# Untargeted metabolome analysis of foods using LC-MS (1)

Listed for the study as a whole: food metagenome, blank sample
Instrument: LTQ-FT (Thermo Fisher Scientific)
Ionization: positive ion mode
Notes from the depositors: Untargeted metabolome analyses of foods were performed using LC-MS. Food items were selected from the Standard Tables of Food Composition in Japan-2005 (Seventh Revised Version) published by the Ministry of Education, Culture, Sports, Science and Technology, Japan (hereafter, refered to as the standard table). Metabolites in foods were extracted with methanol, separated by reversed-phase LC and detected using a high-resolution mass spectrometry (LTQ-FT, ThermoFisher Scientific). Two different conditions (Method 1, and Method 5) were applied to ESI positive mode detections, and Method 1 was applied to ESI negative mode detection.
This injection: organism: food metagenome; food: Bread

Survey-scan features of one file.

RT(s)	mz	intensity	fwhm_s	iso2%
5485	675.747	7.9e3	116	-
5488	768.553	1.5e4	319	-
5490	729.594	4.5e4	513	-
5493	343.269	1.6e4	149	-
5493	862.551	1.5e4	345	-
5493	1275.902	1.2e4	101	-
5493	529.388	8.4e3	21	-
5495	425.290	1.6e4	69	-
5495	954.587	1.3e4	19	-
5495	770.569	1.1e4	386	-
5495	691.441	1.0e4	25	-
5495	575.504	9.5e3	33	-
5499	522.249	3.0e4	25	-
5499	853.490	1.3e4	24	-
5499	505.221	1.1e4	21	-
5499	563.832	9.6e3	53	-
5499	273.242	8.9e3	16	-
5499	504.352	8.7e3	25	-
5502	536.264	2.5e4	25	-
5502	366.210	1.3e4	25	-
5506	1041.690	1.8e4	60	-
5506	964.824	1.3e4	109	-
5506	991.633	1.1e4	34	-
5506	939.600	1.0e4	18	-
5506	1276.903	9.4e3	16	-
5506	494.328	8.4e3	27	-
5509	536.379	6.3e4	23	-
5509	357.300	3.9e4	23	-
5509	501.342	2.5e4	23	-
5509	541.336	1.6e4	27	-
5509	614.488	8.5e3	24	-
5512	506.323	2.5e4	39	-
5512	519.355	1.2e4	27	-
5512	742.537	1.1e4	336	-
5515	850.523	8.7e3	11	-
5519	1022.628	4.2e4	27	21
5519	456.311	2.9e4	27	-
5519	969.583	8.2e3	31	-
5522	1276.887	9.6e3	52	-
5522	612.643	9.4e3	58	-
